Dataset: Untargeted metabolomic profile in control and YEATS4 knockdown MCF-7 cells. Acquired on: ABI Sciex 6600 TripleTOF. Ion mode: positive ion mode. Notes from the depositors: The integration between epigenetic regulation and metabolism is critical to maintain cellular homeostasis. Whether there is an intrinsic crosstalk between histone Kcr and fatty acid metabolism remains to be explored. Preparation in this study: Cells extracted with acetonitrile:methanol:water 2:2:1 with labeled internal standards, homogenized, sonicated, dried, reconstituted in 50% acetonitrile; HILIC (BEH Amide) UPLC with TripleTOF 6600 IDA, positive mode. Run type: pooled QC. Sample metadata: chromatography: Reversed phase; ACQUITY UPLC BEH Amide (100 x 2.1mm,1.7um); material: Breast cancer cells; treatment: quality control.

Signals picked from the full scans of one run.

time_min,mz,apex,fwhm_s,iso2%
7.11,356.090,3.4e4,4,-
7.12,304.174,3.2e4,3,-
7.15,444.049,2.7e4,3,-
7.19,170.064,3.2e4,15,-
7.19,283.029,1.9e4,8,-
7.20,261.047,2.4e4,6,-
7.23,277.114,7.2e4,4,-
7.23,234.097,6.3e4,5,-
7.23,324.072,5.6e4,7,-
7.27,329.206,2.8e4,6,-
7.28,340.095,3.1e4,3,-
7.31,364.080,1.1e5,7,2
7.31,152.062,2.4e4,8,-
7.38,291.142,1.8e5,4,1
7.38,351.713,2.0e4,3,-
7.42,335.078,2.6e4,8,-
7.43,247.103,2.8e4,10,-
7.47,612.156,1.1e5,4,9
7.47,428.054,5.9e4,22,-
7.47,550.151,3.6e4,3,6
7.54,598.092,1.4e5,3,6
7.54,581.064,7.1e4,3,-
7.55,405.026,2.3e5,3,2
7.55,422.054,7.1e4,3,6
7.55,603.047,3.3e4,3,-
7.55,764.140,2.3e4,4,15
7.56,98.987,2.2e4,25,-
7.59,322.089,1.9e5,3,3
7.59,304.078,4.6e4,3,-
7.59,527.146,2.9e4,4,-
7.59,344.072,2.4e4,3,-
7.59,286.068,2.0e4,3,-
7.61,184.081,6.3e6,27,-
7.61,125.003,7.2e4,22,-
7.61,276.080,1.7e4,3,-
7.62,86.098,2.8e4,25,-
7.64,206.062,3.8e4,15,-
7.65,186.084,4.2e4,26,-
7.66,367.154,7.6e5,14,2
7.67,584.157,2.8e4,3,-
7.70,424.119,1.2e5,3,6
7.71,427.122,2.9e4,15,-
7.80,744.112,5.3e4,4,9
7.81,464.100,4.2e4,3,-
7.81,796.260,2.3e4,6,19
7.82,613.186,1.7e6,2,9
7.82,307.096,3.9e5,3,-
7.82,484.138,2.8e4,2,16
7.82,796.256,2.0e4,5,21
7.83,203.157,4.6e4,9,-
7.83,635.167,3.7e4,6,14
7.86,308.102,4.3e4,16,-
7.88,955.652,2.5e4,2,-
7.88,955.528,2.0e4,2,-
7.88,955.787,2.0e4,3,-
7.89,234.096,5.5e4,3,-
7.89,123.059,2.4e4,6,-
7.90,611.591,3.4e4,2,-
7.90,611.343,2.6e4,2,-
7.91,1152.457,2.3e4,2,21
7.94,637.840,1.9e4,2,-
7.96,888.824,9.6e4,2,-
7.96,667.122,2.7e4,2,-
7.96,666.870,2.2e4,2,-
7.96,927.510,2.0e4,3,-
7.96,927.388,1.9e4,2,-
7.97,508.023,2.0e4,16,-
7.99,437.279,3.5e4,3,-
8.00,375.238,9.6e4,3,5
8.00,971.543,3.0e4,3,-
8.00,971.668,3.0e4,3,-
8.00,971.792,2.8e4,3,-
8.00,863.822,2.1e4,4,-
8.00,863.707,2.1e4,3,-
8.00,971.918,2.1e4,4,-
8.00,188.122,2.0e4,3,-
8.02,247.103,2.0e4,9,-
8.03,263.062,1.9e4,38,-
8.04,948.258,6.5e4,5,-
8.04,948.507,6.1e4,3,-
8.04,948.004,3.2e4,3,-
8.06,262.060,1.9e5,38,-
8.08,242.652,4.7e5,4,-
8.08,484.295,1.7e5,4,5
8.09,705.062,3.1e4,3,-
8.11,717.898,2.1e4,3,-
8.15,480.797,1.9e4,4,-
8.19,710.250,5.0e4,5,-
8.19,621.470,3.0e4,5,-
8.19,710.538,2.2e4,5,-
8.19,621.723,1.8e4,5,-
8.20,709.967,7.7e4,5,-
8.20,709.822,7.2e4,5,-
8.20,828.127,6.8e4,4,-
8.20,710.108,6.3e4,5,-
8.20,827.957,5.5e4,4,-
8.20,828.460,4.0e4,5,-
8.20,993.550,3.7e4,4,-
8.20,621.345,3.5e4,4,-
8.20,710.395,3.5e4,4,-
8.20,993.752,3.2e4,4,-
8.20,993.350,2.8e4,4,-
8.20,827.791,2.6e4,5,-
8.20,621.596,2.3e4,4,-
8.20,993.951,2.3e4,5,-
8.24,130.091,4.7e4,11,-
8.24,147.117,4.3e4,8,-
8.24,84.083,2.7e4,11,-
8.31,399.161,3.2e4,59,-
8.34,189.166,6.4e4,7,1
8.50,246.192,2.0e5,5,1
8.51,161.133,3.0e4,6,2
8.51,144.107,2.8e4,6,-
8.56,357.265,6.0e4,6,2
8.60,243.168,6.3e4,5,-
8.61,175.126,2.4e5,77,-
8.67,369.265,8.0e4,7,-
9.19,110.075,8.2e4,75,-
9.46,156.082,1.2e5,73,-
10.02,338.356,2.7e4,15,-
